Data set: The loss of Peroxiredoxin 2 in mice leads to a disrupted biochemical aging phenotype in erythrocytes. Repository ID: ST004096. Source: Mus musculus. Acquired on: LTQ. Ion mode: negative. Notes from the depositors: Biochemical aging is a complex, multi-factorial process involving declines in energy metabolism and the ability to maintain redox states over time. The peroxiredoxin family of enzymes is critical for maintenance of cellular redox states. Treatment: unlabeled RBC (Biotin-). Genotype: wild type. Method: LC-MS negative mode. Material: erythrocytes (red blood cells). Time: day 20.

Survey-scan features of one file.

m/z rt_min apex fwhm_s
224.2 6.12 4.3e3 7
498.4 6.12 3.9e3 5
434.3 6.12 3.2e3 8
618.5 6.12 3.2e3 6
738.3 6.12 2.2e3 2
536.7 6.12 2.2e3 3
174.1 6.13 6.6e3 11
431.4 6.13 6.2e3 13
736.4 6.13 5.4e3 4
265.2 6.13 3.4e3 14
429.4 6.13 2.7e3 6
413.8 6.13 1.8e3 3
886.0 6.13 9.6e3 5
381.5 6.13 8.8e3 8
901.6 6.13 5.9e3 8
451.5 6.13 5.9e3 3
382.6 6.13 4.7e3 7
276.3 6.13 4.2e3 8
869.0 6.13 4.1e3 4
639.7 6.13 3.4e3 10
368.5 6.13 3.3e3 10
194.2 6.13 3.3e3 8
203.2 6.14 4.8e3 6
715.7 6.14 4.7e3 7
421.7 6.14 4.4e3 6
769.7 6.14 3.5e3 5
449.4 6.14 2.4e3 13
626.5 6.14 2.1e3 4
750.1 6.15 1.3e4 8
870.2 6.15 1.1e4 18
298.5 6.15 8.2e3 8
360.4 6.15 6.2e3 5
707.3 6.15 5.3e3 5
209.1 6.15 5.0e3 13
635.9 6.15 5.0e3 3
714.6 6.15 4.5e3 9
356.5 6.15 3.8e3 5
305.4 6.15 3.3e3 4
584.3 6.15 3.3e3 3
202.2 6.15 2.9e3 16
595.1 6.15 2.9e3 3
287.4 6.15 2.8e3 4
263.2 6.15 2.7e3 6
798.6 6.15 1.9e3 4
182.2 6.15 8.8e3 43
882.1 6.15 7.2e3 7
809.0 6.15 5.5e3 3
397.0 6.15 5.4e3 5
890.3 6.15 4.4e3 8
850.2 6.15 4.1e3 2
710.9 6.15 3.9e3 3
357.2 6.15 3.6e3 5
296.4 6.15 3.3e3 15
340.4 6.15 3.2e3 12
394.2 6.15 2.9e3 5
435.1 6.15 2.5e3 8
904.6 6.15 2.2e3 5
661.9 6.16 4.7e3 4
353.3 6.16 4.7e3 8
176.2 6.16 4.6e3 17
507.9 6.16 3.6e3 3
408.5 6.16 3.3e3 3
702.7 6.16 3.3e3 3
438.4 6.16 3.1e3 4
268.2 6.16 2.6e3 4
512.2 6.16 1.6e3 5
399.1 6.17 7.8e3 10
802.3 6.17 6.3e3 3
592.6 6.17 6.0e3 5
695.2 6.17 4.6e3 3
776.3 6.17 4.6e3 6
710.0 6.17 4.4e3 10
737.2 6.17 4.3e3 9
733.6 6.17 4.3e3 15
393.0 6.17 4.1e3 3
386.5 6.17 3.8e3 13
461.4 6.17 3.5e3 5
521.8 6.17 3.4e3 5
538.6 6.17 3.2e3 5
915.5 6.17 3.1e3 5
222.2 6.17 3.1e3 10
611.8 6.17 3.1e3 4
385.3 6.17 2.9e3 3
676.8 6.17 2.7e3 3
462.7 6.17 2.6e3 3
585.3 6.17 2.1e3 5
119.1 6.18 1.2e4 50
270.3 6.18 7.0e3 4
836.4 6.18 6.8e3 10
690.4 6.18 6.7e3 9
810.4 6.18 6.5e3 3
689.7 6.18 6.1e3 8
374.5 6.18 5.7e3 8
338.6 6.18 3.7e3 7
703.5 6.18 3.6e3 12
535.6 6.18 3.3e3 3
693.3 6.18 2.4e3 8
580.4 6.18 1.9e3 3
689.2 6.18 4.4e3 13
393.3 6.18 4.4e3 8
809.9 6.18 4.2e3 3
903.6 6.18 4.2e3 7
451.6 6.18 3.6e3 2
725.0 6.18 3.4e3 3
738.5 6.18 3.1e3 2
146.1 6.19 1.0e4 45
400.4 6.19 5.2e3 3
460.6 6.19 5.1e3 10
111.1 6.19 5.0e3 3
463.5 6.19 4.6e3 3
439.4 6.19 4.2e3 5
705.9 6.19 4.1e3 3
556.6 6.19 4.0e3 5
823.2 6.19 3.9e3 7
916.7 6.19 3.5e3 3
661.7 6.19 3.4e3 4
593.7 6.19 3.2e3 2
504.6 6.19 3.1e3 5
826.7 6.19 3.0e3 3
549.9 6.19 3.0e3 3
483.6 6.19 2.3e3 2
595.6 6.19 2.2e3 2
596.5 6.19 1.6e3 7
328.9 6.20 9.6e3 4
720.6 6.20 7.0e3 16
654.7 6.20 3.9e3 5
742.6 6.20 3.1e3 4
681.0 6.20 2.3e3 5
687.7 6.20 1.8e3 2
573.5 6.20 1.7e3 2
724.5 6.20 4.3e3 8
395.4 6.20 3.9e3 5
796.4 6.20 3.2e3 5
437.5 6.20 3.2e3 9
696.9 6.20 3.2e3 3
142.2 6.20 3.0e3 10
433.4 6.20 2.7e3 6
385.3 6.20 2.6e3 4
372.8 6.21 1.1e4 13
736.2 6.21 9.8e3 8
160.1 6.21 6.0e3 3
664.8 6.21 5.5e3 5
210.1 6.21 5.2e3 5
457.3 6.21 5.1e3 4
807.4 6.21 4.3e3 5
440.0 6.21 3.8e3 3
352.4 6.21 3.5e3 5
380.5 6.21 3.1e3 3
369.5 6.21 2.7e3 2
432.4 6.21 2.6e3 5
366.6 6.21 2.1e3 6
248.3 6.22 5.4e3 10
302.5 6.22 3.5e3 15
628.3 6.22 2.7e3 5
453.6 6.22 2.2e3 5
224.1 6.22 2.1e3 6
809.2 6.22 8.1e3 7
314.7 6.22 4.2e3 3
383.7 6.22 4.2e3 3
867.5 6.22 3.7e3 3
192.2 6.22 3.2e3 3
632.9 6.22 3.2e3 3
354.6 6.22 3.0e3 7
839.9 6.22 2.2e3 2
817.5 6.23 1.2e4 4
748.6 6.23 8.8e3 3
414.7 6.23 7.0e3 6
357.3 6.23 4.2e3 6
208.1 6.23 4.1e3 8
326.6 6.23 3.5e3 7
456.4 6.23 3.4e3 5
442.2 6.23 3.2e3 3
842.3 6.23 2.6e3 5
837.3 6.23 2.3e3 3
378.9 6.23 2.2e3 3
891.7 6.23 2.1e3 3
238.2 6.23 1.8e3 20
794.1 6.24 1.2e4 8
860.6 6.24 9.7e3 4
329.4 6.24 6.3e3 7
667.9 6.24 5.8e3 5
775.6 6.24 4.5e3 6
872.3 6.24 4.0e3 5
881.4 6.24 3.5e3 3
140.2 6.24 3.2e3 8
413.4 6.24 2.6e3 5
350.6 6.24 2.3e3 5
260.2 6.24 1.6e3 4
554.5 6.25 1.3e4 4
821.3 6.25 8.1e3 9
763.8 6.25 7.8e3 4
634.8 6.25 5.8e3 3
636.7 6.25 4.4e3 4
829.6 6.25 3.6e3 3
563.6 6.25 3.0e3 4
520.7 6.25 2.9e3 6
628.7 6.25 2.4e3 3
490.9 6.25 1.9e3 7
704.4 6.25 1.5e3 2
494.8 6.25 1.2e3 5
464.4 6.25 9.2e3 2
570.6 6.25 8.1e3 4
868.3 6.25 7.5e3 7
181.1 6.25 6.8e3 54
552.6 6.25 5.6e3 9
298.7 6.25 4.9e3 2
637.7 6.25 4.7e3 8
553.6 6.25 4.5e3 8
706.9 6.25 3.8e3 5
595.4 6.25 3.5e3 5
692.3 6.25 3.4e3 3
324.5 6.25 3.2e3 3
292.5 6.25 3.1e3 3
590.4 6.25 2.8e3 3
369.3 6.25 2.6e3 3
679.3 6.25 2.5e3 4
640.8 6.25 2.5e3 8
683.7 6.25 2.5e3 2
377.4 6.25 1.3e3 4
555.6 6.26 7.8e3 3
441.4 6.26 6.5e3 2
645.7 6.26 5.8e3 4
795.2 6.26 5.4e3 3
709.1 6.26 4.1e3 4
725.5 6.26 3.3e3 3
816.4 6.26 3.1e3 2
402.3 6.26 3.0e3 3
323.2 6.26 2.9e3 3
508.6 6.26 2.7e3 3
614.4 6.26 2.6e3 6
896.1 6.26 2.6e3 3
824.5 6.26 2.5e3 9
349.4 6.26 2.4e3 5
589.6 6.26 2.2e3 3
294.4 6.26 1.9e3 3
305.2 6.26 1.4e3 3
373.1 6.27 7.4e3 3
343.5 6.27 6.8e3 2
846.6 6.27 6.5e3 3
867.9 6.27 6.0e3 3
505.5 6.27 5.9e3 9
398.7 6.27 5.2e3 6
339.4 6.27 5.0e3 6
282.3 6.27 4.7e3 9
879.5 6.27 3.6e3 2
397.4 6.27 3.6e3 2
584.7 6.27 3.4e3 3
633.6 6.27 2.8e3 3
541.9 6.27 2.4e3 3
263.2 6.27 2.2e3 4
363.3 6.27 2.0e3 6
522.7 6.27 1.9e3 5
587.4 6.27 1.7e3 2
290.3 6.27 1.6e3 4
878.5 6.27 3.9e3 7
583.5 6.27 3.5e3 3
442.7 6.27 3.3e3 6
472.4 6.27 2.9e3 3
430.8 6.27 2.5e3 3
386.9 6.27 2.5e3 3
606.6 6.27 2.3e3 5
588.6 6.27 2.3e3 3
701.7 6.27 2.2e3 3
477.3 6.27 2.0e3 3
291.2 6.27 1.9e3 1
478.5 6.27 1.7e3 3
425.2 6.28 1.2e4 3
280.4 6.28 3.2e3 4
226.5 6.28 3.0e3 6
218.2 6.28 2.9e3 11
960.0 6.28 2.9e3 4
338.3 6.28 2.6e3 3
304.4 6.28 1.1e3 4
366.4 6.29 1.7e3 6
904.2 6.29 1.4e3 2
306.2 6.29 1.2e3 3
243.0 6.30 1.2e4 6
312.7 6.30 4.2e3 6
396.6 6.30 3.3e3 4
583.2 6.30 1.2e3 5
440.5 6.31 5.9e3 7
356.7 6.31 4.6e3 7
100.2 6.31 4.5e3 16
454.1 6.31 2.3e3 2
462.5 6.31 2.2e3 4
104.2 6.32 9.2e3 17
251.1 6.32 7.7e3 10
370.8 6.32 2.3e3 4
448.0 6.32 2.1e3 3
266.6 6.32 1.9e3 9
444.6 6.32 1.9e3 2
623.6 6.32 1.4e3 3
369.6 6.32 1.3e3 5
624.4 6.32 1.1e3 3
250.7 6.33 1.0e4 8
207.1 6.33 4.4e3 11
246.1 6.33 2.6e3 12
523.7 6.33 1.9e3 5
348.0 6.33 1.7e3 3
457.3 6.33 1.7e3 3
478.8 6.33 1.7e3 2
382.4 6.33 1.5e3 3
427.7 6.33 1.5e3 5
498.7 6.33 1.3e3 5
650.5 6.33 1.3e3 2
451.0 6.33 1.1e3 4
587.0 6.33 1.0e3 3
418.5 6.33 5.0e3 5
575.6 6.33 2.3e3 3
481.8 6.33 2.3e3 3
493.8 6.33 2.0e3 8
384.4 6.33 1.6e3 4
453.1 6.33 1.3e3 4
617.5 6.33 1.3e3 5
601.3 6.33 1.1e3 1
430.6 6.33 1.1e3 3
649.0 6.33 1.1e3 3
432.7 6.33 9.4e2 4
335.2 6.34 3.9e3 3
400.8 6.34 3.3e3 8
273.1 6.34 2.6e3 4
524.2 6.34 2.4e3 6
264.3 6.34 2.2e3 6
170.1 6.34 2.1e3 3
564.8 6.34 2.0e3 4
471.4 6.34 1.8e3 3
544.4 6.34 1.7e3 3
678.4 6.34 1.7e3 3
438.8 6.34 1.5e3 8
390.6 6.34 1.5e3 3
497.2 6.34 1.3e3 2
612.8 6.34 1.3e3 5
484.1 6.34 1.2e3 4
276.0 6.34 1.1e3 5
491.8 6.34 1.0e3 2
567.9 6.34 1.0e3 5
424.2 6.34 9.8e2 5
417.0 6.35 4.2e3 3
226.2 6.35 3.4e3 4
502.5 6.35 2.6e3 3
380.3 6.35 2.5e3 4
288.3 6.35 2.2e3 4
287.4 6.35 1.8e3 6
400.3 6.35 1.3e3 3
341.1 6.35 1.3e3 4
376.5 6.35 4.5e3 2
258.4 6.35 3.7e3 3
387.4 6.35 2.8e3 10
446.8 6.35 2.3e3 3
443.6 6.35 2.2e3 5
536.3 6.35 1.5e3 5
488.0 6.35 1.5e3 4
425.7 6.35 1.3e3 4
671.3 6.35 1.2e3 3
677.7 6.35 1.1e3 3
523.0 6.35 1.0e3 3
596.5 6.35 9.2e2 4
147.1 6.36 8.1e3 30
120.2 6.36 7.4e3 42
188.3 6.36 5.7e3 9
250.4 6.36 5.6e3 7
313.5 6.36 3.0e3 7
396.0 6.36 2.8e3 3
478.0 6.36 2.7e3 4
240.4 6.36 2.7e3 4
436.8 6.36 2.6e3 3
272.3 6.36 2.5e3 11
204.2 6.36 2.2e3 8
456.6 6.36 2.0e3 8
414.7 6.36 1.7e3 4
289.1 6.36 1.6e3 6
503.8 6.36 1.4e3 4
574.1 6.36 1.3e3 2
605.5 6.36 1.2e3 4
304.5 6.36 1.2e3 3
494.8 6.36 1.1e3 2
405.6 6.36 1.0e3 1
420.8 6.36 9.5e2 3
314.4 6.37 4.9e3 4
468.5 6.37 2.7e3 3
624.1 6.37 2.2e3 3
360.7 6.37 1.8e3 4
484.5 6.37 1.7e3 4
485.2 6.37 1.6e3 3
555.6 6.37 1.4e3 2
414.0 6.37 1.3e3 4
556.9 6.37 1.3e3 2
630.0 6.37 1.3e3 2
463.6 6.37 1.1e3 3
506.0 6.37 1.1e3 5
367.6 6.37 2.8e3 4
379.0 6.37 2.5e3 6
350.7 6.37 1.8e3 7
263.4 6.37 1.7e3 3
408.5 6.37 1.7e3 3
431.1 6.37 1.6e3 4
476.7 6.37 1.4e3 3
553.6 6.37 1.3e3 4
546.3 6.37 1.3e3 10
473.9 6.37 1.1e3 6
